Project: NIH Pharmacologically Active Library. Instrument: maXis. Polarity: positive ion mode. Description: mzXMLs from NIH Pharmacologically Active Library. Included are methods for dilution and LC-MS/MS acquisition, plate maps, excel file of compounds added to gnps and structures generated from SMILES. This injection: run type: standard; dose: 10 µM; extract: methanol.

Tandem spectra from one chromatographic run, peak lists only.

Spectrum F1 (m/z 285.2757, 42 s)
**++++ (over 70%)** 147.044
**+++ (30 to 70%)** 119.045; 149.055; 177.057; 211.077
**++ (10 to 30%)** 270.109; 146.891; 104.047; 78.072; 224.112; 170.951; 153.871; 222.093; 157.100; 250.098; 99.081; 196.950; 216.868

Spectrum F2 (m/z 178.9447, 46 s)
**++++ (over 70%)** 101.002
**+++ (30 to 70%)** 102.008
**++ (10 to 30%)** 132.070; 91.170; 92.524

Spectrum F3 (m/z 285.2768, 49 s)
**++++ (over 70%)** 147.042
**+++ (30 to 70%)** 119.048; 270.112; 194.103
**++ (10 to 30%)** 155.997; 177.055; 172.116; 135.042; 111.073; 242.123; 197.098; 151.052; 198.927; 252.099; 184.111; 207.088; 106.064; 198.890

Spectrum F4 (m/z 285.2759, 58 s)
**++++ (over 70%)** 147.044
**+++ (30 to 70%)** 119.049; 177.065
**++ (10 to 30%)** 270.115; 134.056; 254.086; 167.075; 184.116; 197.081; 222.085; 177.050; 195.851; 135.044; 242.077; 180.093; 123.079; 106.065; 124.080

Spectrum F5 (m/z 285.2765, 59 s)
**++++ (over 70%)** 147.044; 119.049
**++ (10 to 30%)** 270.108; 252.102; 177.055; 184.073; 188.072; 153.072; 225.942
**+ (up to 10%)** 155.083; 194.095; 80.990; 91.053; 95.051; 222.090; 142.101; 149.058; 169.101

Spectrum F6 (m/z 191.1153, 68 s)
**++++ (over 70%)** 160.079; 114.093
**+++ (30 to 70%)** 115.052; 103.056; 102.045; 115.094; 133.044; 131.043; 117.056; 107.145; 142.068; 156.957; 133.067
**++ (10 to 30%)** 148.073

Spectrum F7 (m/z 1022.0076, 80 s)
**++++ (over 70%)** 943.988
**+++ (30 to 70%)** 656.844; 886.599; 682.260
**++ (10 to 30%)** 943.942; 843.580; 476.821; 780.699; 945.024; 584.701; 724.131; 785.578; 862.052; 501.809; 624.951

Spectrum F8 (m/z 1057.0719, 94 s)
**++++ (over 70%)** 943.994
**+++ (30 to 70%)** 929.257
**++ (10 to 30%)** 945.010; 892.602; 233.839; 658.218; 136.074; 768.138; 949.307; 107.967; 62.061; 598.713; 793.700; 827.341; 859.046; 945.000; 829.065; 1021.930

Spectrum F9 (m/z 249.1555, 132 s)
**++++ (over 70%)** 136.073
**+++ (30 to 70%)** 156.973; 195.996; 210.947; 190.883
**++ (10 to 30%)** 134.013; 152.013

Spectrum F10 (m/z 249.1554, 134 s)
**++++ (over 70%)** 136.071
**+++ (30 to 70%)** 143.083; 136.099
**++ (10 to 30%)** 134.975; 188.903; 154.076

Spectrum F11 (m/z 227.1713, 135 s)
**++++ (over 70%)** 114.091
**+++ (30 to 70%)** 142.954; 104.958; 212.131; 115.093; 117.934; 181.063; 115.898
**++ (10 to 30%)** 174.990; 148.829; 148.873; 101.958

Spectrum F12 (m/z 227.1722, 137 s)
**++++ (over 70%)** 114.091
**++ (10 to 30%)** 114.042; 167.000; 195.918; 155.150; 156.928; 156.970; 107.084; 98.962; 120.948; 115.092; 152.956; 184.046; 157.989

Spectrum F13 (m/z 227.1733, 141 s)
**++++ (over 70%)** 114.091
**+++ (30 to 70%)** 116.970
**++ (10 to 30%)** 59.012; 142.992; 115.093; 105.933; 73.992; 225.156; 160.899; 104.960; 172.046; 166.949
**+ (up to 10%)** 113.963; 184.957; 100.129

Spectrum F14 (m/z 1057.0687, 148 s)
**++++ (over 70%)** 944.001
**+++ (30 to 70%)** 68.891; 879.274; 826.134
**++ (10 to 30%)** 944.989; 136.074; 870.379; 134.994; 649.754; 947.023; 165.008; 946.092; 945.920; 950.223; 811.287; 835.854; 921.961
**+ (up to 10%)** 944.880

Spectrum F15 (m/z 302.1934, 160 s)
**++++ (over 70%)** 102.092
**+++ (30 to 70%)** 175.032; 123.119; 199.149; 95.082; 103.093; 128.102; 184.170
**++ (10 to 30%)** 160.052
**+ (up to 10%)** 124.117

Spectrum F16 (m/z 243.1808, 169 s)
**++++ (over 70%)** 102.090
**+++ (30 to 70%)** 123.116
**++ (10 to 30%)** 129.109; 103.099; 94.958; 124.117; 218.197; 128.109; 96.086; 160.995
**+ (up to 10%)** 66.971; 84.986; 91.050; 121.104; 219.095; 114.953; 116.970; 52.991

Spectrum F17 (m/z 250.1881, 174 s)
**++++ (over 70%)** 116.106; 102.092
**+++ (30 to 70%)** 123.118
**++ (10 to 30%)** 124.119; 243.152; 95.088; 180.919; 92.904; 156.915; 193.120; 116.022; 198.188; 67.911; 96.962; 184.167; 108.091; 167.917; 142.120

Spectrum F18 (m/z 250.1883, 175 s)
**++++ (over 70%)** 116.108
**+++ (30 to 70%)** 102.089; 142.125; 128.104; 184.167
**++ (10 to 30%)** 123.120; 143.130; 117.111; 108.079; 124.113; 95.084; 196.936; 104.018; 110.097; 155.914; 145.050; 174.982; 96.092

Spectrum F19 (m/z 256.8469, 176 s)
**++++ (over 70%)** 102.093
**+++ (30 to 70%)** 123.117; 145.047; 146.062; 202.108
**++ (10 to 30%)** 99.043; 194.910; 179.089; 236.957; 95.018; 101.025; 128.105; 202.137; 124.121; 184.173; 234.957; 103.127; 103.099

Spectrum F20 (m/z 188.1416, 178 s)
**++++ (over 70%)** 91.054
**+++ (30 to 70%)** 97.967; 149.026; 100.904; 105.960; 154.939

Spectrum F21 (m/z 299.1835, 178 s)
**++++ (over 70%)** 212.117
**+++ (30 to 70%)** 189.103; 213.114; 195.091; 61.043
**++ (10 to 30%)** 188.017; 243.041; 158.089; 232.921; 272.886; 196.093; 187.102; 197.926; 114.084; 167.201; 296.236
**+ (up to 10%)** 128.969; 212.183

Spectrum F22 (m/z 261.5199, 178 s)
**++++ (over 70%)** 116.106; 145.050
**+++ (30 to 70%)** 123.117; 125.130
**++ (10 to 30%)** 150.952; 202.105; 102.095; 227.140; 114.093; 159.102; 187.088; 214.993; 203.121; 184.165; 234.945; 185.095; 203.106; 128.109

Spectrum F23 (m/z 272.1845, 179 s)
**++++ (over 70%)** 166.078
**+++ (30 to 70%)** 181.105; 182.112
**++ (10 to 30%)** 169.940; 167.920; 115.045; 95.084; 165.070; 179.081; 102.093; 157.087; 246.139; 123.121; 54.987; 116.109; 202.109; 205.976; 204.029

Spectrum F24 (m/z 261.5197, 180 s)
**++++ (over 70%)** 116.107; 102.091
**+++ (30 to 70%)** 202.134; 128.108; 154.910; 59.957; 117.110; 145.047
**++ (10 to 30%)** 103.091; 154.051; 123.115; 99.046; 127.037; 202.107; 76.049; 160.078; 102.113; 146.048

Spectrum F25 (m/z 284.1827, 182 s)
**++++ (over 70%)** 145.049; 202.109
**+++ (30 to 70%)** 143.095; 123.115; 146.055; 101.024; 95.087; 126.056; 102.093
**++ (10 to 30%)** 115.073; 156.095; 171.957; 122.154; 227.142; 282.187; 127.043; 242.145; 144.062

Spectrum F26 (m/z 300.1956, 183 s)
**++++ (over 70%)** 143.089; 202.107; 203.115; 116.106; 102.092
**+++ (30 to 70%)** 120.982; 100.042; 145.087; 145.043; 66.004; 116.044; 200.156; 245.146; 159.063; 135.925; 184.049; 99.043; 216.127

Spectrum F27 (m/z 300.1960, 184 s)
**++++ (over 70%)** 202.106; 159.064
**+++ (30 to 70%)** 145.048; 102.092; 123.117
**++ (10 to 30%)** 115.036; 99.045; 216.120; 128.109; 100.062; 135.049; 61.934; 164.106; 101.058; 179.964; 149.050; 116.070; 160.072

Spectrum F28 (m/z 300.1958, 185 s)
**++++ (over 70%)** 145.048; 123.117
**+++ (30 to 70%)** 202.108; 102.091; 216.122; 101.029; 159.065
**++ (10 to 30%)** 115.036; 116.042; 115.060; 160.070; 228.125; 215.986; 220.272; 128.104; 193.133; 165.112; 141.007

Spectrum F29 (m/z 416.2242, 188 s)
**++++ (over 70%)** 216.124
**+++ (30 to 70%)** 159.063
**++ (10 to 30%)** 202.106; 115.039; 52.067; 176.092; 140.167; 50.080; 162.819; 373.970; 99.042; 102.087
**+ (up to 10%)** 123.118; 160.072; 128.064; 160.988; 242.140; 116.042

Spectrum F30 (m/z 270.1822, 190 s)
**++++ (over 70%)** 166.077
**+++ (30 to 70%)** 181.099; 165.070; 198.129; 153.069; 141.066; 178.083
**++ (10 to 30%)** 177.031; 152.066; 196.113; 164.906; 130.982; 142.070; 143.817; 208.080; 157.070; 78.885; 146.113

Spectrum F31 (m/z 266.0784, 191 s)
**++++ (over 70%)** 266.079
**++ (10 to 30%)** 208.076; 240.064; 145.052
**+ (up to 10%)** 210.084; 238.085; 202.110; 179.071; 212.068; 237.065; 180.077; 181.070; 236.065; 129.069; 207.063; 154.964; 124.122; 235.070

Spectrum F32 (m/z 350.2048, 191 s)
**++++ (over 70%)** 202.108
**+++ (30 to 70%)** 143.095; 145.050
**++ (10 to 30%)** 129.075; 176.093; 245.164; 156.096; 228.119; 209.049; 123.117; 214.104; 235.095; 57.054; 149.062; 169.101; 272.114; 102.093; 331.215

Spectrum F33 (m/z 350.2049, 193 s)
**++++ (over 70%)** 202.108; 143.092
**+++ (30 to 70%)** 145.045; 123.118; 160.070; 216.120; 159.063; 157.904; 303.179; 228.129
**++ (10 to 30%)** 239.087; 126.058; 184.093; 156.097; 101.024; 209.908; 115.068; 167.013

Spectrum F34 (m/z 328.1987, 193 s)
**++++ (over 70%)** 143.093; 145.050; 202.107
**+++ (30 to 70%)** 159.065; 216.120; 102.090; 245.165
**++ (10 to 30%)** 76.019; 101.026; 123.119; 227.141; 184.097; 126.063; 144.070; 256.165; 72.953; 325.223; 210.092

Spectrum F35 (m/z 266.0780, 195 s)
**++++ (over 70%)** 266.080
**+++ (30 to 70%)** 193.134; 208.073
**++ (10 to 30%)** 102.095; 145.094; 202.106; 231.856; 229.121; 233.094; 123.118; 180.077; 207.066; 145.066; 186.093; 152.059; 240.068; 232.891; 169.090

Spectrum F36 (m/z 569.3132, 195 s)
**++++ (over 70%)** 569.322
**++ (10 to 30%)** 142.883; 312.207; 325.722; 364.809; 103.097; 294.355; 566.436; 227.921; 311.118; 336.215; 89.963; 154.071; 311.192; 152.944; 387.994; 567.436; 329.111

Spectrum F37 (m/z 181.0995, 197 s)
**++++ (over 70%)** 165.070
**++ (10 to 30%)** 142.077; 166.076; 152.064; 141.067; 144.996; 179.079; 114.959; 122.072; 178.076; 128.953; 176.050; 100.931

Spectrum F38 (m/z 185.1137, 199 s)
**++++ (over 70%)** 101.951; 91.054
**+++ (30 to 70%)** 118.972; 116.970; 148.951; 134.940; 44.979; 171.105; 98.964; 128.958; 55.949; 120.982; 100.954; 156.076
**++ (10 to 30%)** 130.952; 120.950

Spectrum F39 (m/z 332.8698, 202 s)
**++++ (over 70%)** 145.051; 159.064; 216.123
**+++ (30 to 70%)** 91.058; 185.898; 106.069; 140.905; 202.106; 99.051; 228.146; 75.035; 245.149; 93.067; 260.069; 284.186; 115.034; 182.884; 227.143

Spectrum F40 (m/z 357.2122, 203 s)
**++++ (over 70%)** 216.125; 123.115; 202.106
**+++ (30 to 70%)** 143.094; 99.043; 159.068; 145.052; 115.038; 245.151; 203.112
**++ (10 to 30%)** 242.127; 207.931; 184.132; 185.173; 217.132; 240.907; 124.125; 316.855

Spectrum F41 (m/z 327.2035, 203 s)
**++++ (over 70%)** 212.104; 213.107; 184.113
**+++ (30 to 70%)** 224.102; 103.077; 309.194; 99.053; 237.144; 197.881; 152.949; 145.051; 130.829; 150.082; 196.113; 217.120; 152.037; 167.072; 183.104

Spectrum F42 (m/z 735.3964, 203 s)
**++++ (over 70%)** 298.201
**+++ (30 to 70%)** 581.381; 245.972; 292.810; 485.281; 123.115; 430.301; 402.836; 239.239; 339.815; 544.734; 299.206; 572.945; 166.155; 451.167; 284.172
**++ (10 to 30%)** 291.976; 578.652

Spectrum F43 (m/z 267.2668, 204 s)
**++++ (over 70%)** 166.075
**+++ (30 to 70%)** 165.068; 181.099; 141.068
**++ (10 to 30%)** 179.085; 141.085; 165.176; 128.106; 121.949; 95.944; 220.065; 195.085; 118.924; 166.019; 153.067
**+ (up to 10%)** 140.898; 176.790; 133.985

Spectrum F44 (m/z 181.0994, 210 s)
**++++ (over 70%)** 165.069
**+++ (30 to 70%)** 166.076
**++ (10 to 30%)** 115.053; 141.068; 98.987; 134.980; 113.924; 164.060; 140.955; 165.136; 178.073; 179.084; 97.972; 120.042; 163.159; 115.068; 152.054; 153.072

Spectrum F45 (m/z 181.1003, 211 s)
**++++ (over 70%)** 165.068
**+++ (30 to 70%)** 166.078; 141.069; 178.081
**++ (10 to 30%)** 98.987; 116.059; 179.090; 95.084; 87.096; 113.002; 150.981; 164.071; 101.004; 112.943; 145.166; 150.883; 152.063; 139.052

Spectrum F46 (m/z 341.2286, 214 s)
**++++ (over 70%)** 268.144
**+++ (30 to 70%)** 156.077; 225.137; 262.079; 324.117; 194.101; 203.086; 134.049; 202.112; 101.950; 278.132; 210.115; 200.012; 123.039
**++ (10 to 30%)** 226.136; 309.138; 171.065; 183.115

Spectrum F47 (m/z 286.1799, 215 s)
**++++ (over 70%)** 183.101; 202.106
**+++ (30 to 70%)** 179.087; 184.108; 241.180; 240.183; 165.069; 145.961; 182.101; 203.007; 181.015; 194.078; 166.946; 240.166; 185.121; 166.070; 171.110; 193.125

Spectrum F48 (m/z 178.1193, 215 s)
**++++ (over 70%)** 165.070
**+++ (30 to 70%)** 152.061
**++ (10 to 30%)** 166.077; 144.077; 163.144; 123.081; 116.970; 151.042; 139.052; 146.088; 147.098; 141.066; 124.992; 135.906; 168.061; 121.091; 152.946; 176.055

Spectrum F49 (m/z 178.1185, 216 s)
**++++ (over 70%)** 165.071
**+++ (30 to 70%)** 115.059
**++ (10 to 30%)** 141.073; 171.040; 114.940; 126.047; 140.021; 166.078; 168.060; 103.051; 164.061; 141.052; 152.072; 156.970; 89.043; 125.035; 142.828
**+ (up to 10%)** 152.920

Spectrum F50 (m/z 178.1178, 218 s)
**++++ (over 70%)** 165.071
**+++ (30 to 70%)** 166.080
**++ (10 to 30%)** 111.041; 168.052; 141.067; 118.944; 115.053; 154.074; 116.979; 118.068; 121.050; 167.047
**+ (up to 10%)** 172.969

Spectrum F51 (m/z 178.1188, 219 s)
**++++ (over 70%)** 165.070
**++ (10 to 30%)** 141.067; 176.061; 166.075; 152.065; 137.977; 103.056; 164.063; 140.072; 165.023; 151.054
**+ (up to 10%)** 116.063

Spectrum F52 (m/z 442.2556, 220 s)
**++++ (over 70%)** 286.143; 424.256
**+++ (30 to 70%)** 442.257; 212.085; 240.111; 313.718; 373.459; 287.152; 259.934; 244.918; 297.175; 207.111
**++ (10 to 30%)** 202.100; 302.133; 340.181; 243.099; 161.059; 326.947

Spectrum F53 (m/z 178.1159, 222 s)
**++++ (over 70%)** 165.071
**+++ (30 to 70%)** 166.080
**++ (10 to 30%)** 152.062; 141.071; 141.031
**+ (up to 10%)** 115.147; 121.894; 140.061; 122.090; 168.062; 101.956; 151.880; 114.981; 115.055; 158.099; 164.059; 147.185; 163.043

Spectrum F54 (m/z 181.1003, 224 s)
**++++ (over 70%)** 165.069
**++ (10 to 30%)** 166.076; 178.075; 141.071
**+ (up to 10%)** 167.079; 163.056; 128.899; 153.070; 165.110; 106.997; 100.896; 152.063; 94.122; 157.017; 115.051; 164.030; 123.073; 139.054

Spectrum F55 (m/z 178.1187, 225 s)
**++++ (over 70%)** 165.069
**+++ (30 to 70%)** 166.076
**++ (10 to 30%)** 141.074; 130.002; 129.077; 132.176; 151.900; 159.846; 115.055; 82.956; 157.117; 168.964; 46.915
**+ (up to 10%)** 152.061; 168.057

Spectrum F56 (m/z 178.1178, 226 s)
**++++ (over 70%)** 165.071
**++ (10 to 30%)** 166.081; 139.057; 131.983; 143.073; 141.068; 163.050; 106.944; 128.955; 115.056; 137.909; 172.916; 123.011; 163.136
**+ (up to 10%)** 79.090; 100.938; 136.934; 166.168

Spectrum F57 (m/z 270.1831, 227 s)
**++++ (over 70%)** 181.101; 166.077
**+++ (30 to 70%)** 165.070
**++ (10 to 30%)** 167.080; 179.084; 141.070; 153.069
**+ (up to 10%)** 182.106; 178.076; 180.091; 103.056; 166.130; 193.075; 171.105

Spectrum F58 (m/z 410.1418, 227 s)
**++++ (over 70%)** 142.085
**++ (10 to 30%)** 99.043; 156.096; 166.165; 55.974; 235.028; 240.151; 143.090; 227.155; 318.879; 63.883; 140.068; 165.038
**+ (up to 10%)** 137.069; 211.063; 302.372; 306.111; 72.085

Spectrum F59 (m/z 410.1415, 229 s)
**++++ (over 70%)** 142.088
**++ (10 to 30%)** 143.088; 99.046; 221.933; 208.879; 207.028; 233.882; 230.074; 141.975; 209.020; 255.045; 114.063; 323.220; 370.200; 111.023; 301.183; 266.961; 165.077

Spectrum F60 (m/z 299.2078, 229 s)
**++++ (over 70%)** 299.209; 189.127; 128.060; 254.188; 184.114
**+++ (30 to 70%)** 185.122; 196.107; 199.126; 255.185; 141.876; 182.002; 142.094; 174.108; 212.136; 117.072; 123.117; 87.091; 166.076

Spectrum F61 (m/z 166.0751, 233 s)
**++++ (over 70%)** 139.057; 140.051; 152.059
**+++ (30 to 70%)** 164.068; 163.055; 122.099; 134.975

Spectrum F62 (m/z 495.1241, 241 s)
**++++ (over 70%)** 259.058
**+++ (30 to 70%)** 261.064; 260.054
**++ (10 to 30%)** 95.086; 195.918; 231.916; 270.966; 98.853; 335.748; 396.231; 265.155; 141.961; 218.924; 274.902; 107.963; 330.839; 327.214; 257.111

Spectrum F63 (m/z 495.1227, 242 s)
**++++ (over 70%)** 259.055
**+++ (30 to 70%)** 260.059; 142.084; 181.109; 311.901; 184.172; 238.089
**++ (10 to 30%)** 261.219; 260.159; 197.075; 384.181; 287.959; 336.824; 492.237; 230.932; 182.085; 402.951; 301.863

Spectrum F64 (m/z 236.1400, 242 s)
**++++ (over 70%)** 142.123
**+++ (30 to 70%)** 136.057
**++ (10 to 30%)** 101.962; 96.022; 121.028; 184.970; 101.940; 193.086; 124.112; 138.049; 150.024; 128.093
**+ (up to 10%)** 136.920; 120.090

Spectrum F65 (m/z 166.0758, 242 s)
**++++ (over 70%)** 163.054; 164.059; 139.053
**+++ (30 to 70%)** 115.057; 138.970; 104.049; 153.059
**++ (10 to 30%)** 140.943; 140.058
**+ (up to 10%)** 128.964

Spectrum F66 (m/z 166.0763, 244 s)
**++++ (over 70%)** 163.053; 164.060
**+++ (30 to 70%)** 139.055; 115.054
**++ (10 to 30%)** 140.058; 148.053; 109.064; 114.981; 93.958; 113.030; 141.066; 138.047; 64.925; 130.863; 82.052; 116.065

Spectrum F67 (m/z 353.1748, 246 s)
**++++ (over 70%)** 260.143
**+++ (30 to 70%)** 231.105; 218.092; 261.150; 156.088; 317.197
**++ (10 to 30%)** 232.106; 247.091; 208.093; 245.120; 143.087; 217.083; 144.101; 244.102; 186.990; 260.066; 129.067; 115.056

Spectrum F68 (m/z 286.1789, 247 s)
**++++ (over 70%)** 166.073; 165.070
**+++ (30 to 70%)** 167.078; 181.102; 159.037; 179.076
**++ (10 to 30%)** 180.093; 134.945; 141.068; 155.083; 117.073; 121.142; 129.071; 236.140; 126.049; 184.108; 187.112; 178.079

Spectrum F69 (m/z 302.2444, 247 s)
**++++ (over 70%)** 157.075
**+++ (30 to 70%)** 158.052; 185.130; 201.041; 121.061; 182.107; 288.190; 104.061; 189.135; 111.976; 203.038; 115.860; 166.127; 191.133; 214.163; 169.015; 158.077; 199.059

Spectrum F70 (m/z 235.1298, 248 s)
**++++ (over 70%)** 164.032; 166.020
**+++ (30 to 70%)** 167.020; 176.029; 138.026; 107.053; 123.035; 121.004; 140.998; 212.172
**++ (10 to 30%)** 139.009; 184.027; 111.011; 150.026; 171.034; 217.936; 147.173; 122.000

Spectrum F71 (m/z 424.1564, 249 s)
**++++ (over 70%)** 142.087
**+++ (30 to 70%)** 144.067
**++ (10 to 30%)** 311.195; 254.904; 235.014; 278.042; 347.163; 275.949; 312.840; 245.152; 377.226; 367.230; 292.193; 324.168; 364.166; 317.210; 148.997; 206.218

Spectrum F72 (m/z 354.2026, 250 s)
**++++ (over 70%)** 142.121; 322.181; 167.083
**+++ (30 to 70%)** 110.103; 166.072; 235.015
**++ (10 to 30%)** 143.125; 102.060; 168.092; 72.916; 82.988; 232.969; 248.905; 323.194; 165.067; 322.868; 120.014; 255.152

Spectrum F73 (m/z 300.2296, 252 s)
**++++ (over 70%)** 187.110
**+++ (30 to 70%)** 173.072; 159.118; 173.092; 165.070; 166.074; 145.099; 117.070; 145.064; 143.088; 185.128; 201.049; 188.112
**++ (10 to 30%)** 158.048; 184.099; 130.074; 147.083; 157.104

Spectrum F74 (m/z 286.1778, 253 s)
**++++ (over 70%)** 181.102
**+++ (30 to 70%)** 166.076; 165.070; 195.926; 134.924
**++ (10 to 30%)** 172.911; 195.108; 167.080; 252.966; 129.073; 190.166; 99.926; 114.996; 189.075; 193.097; 107.967; 181.066; 96.090
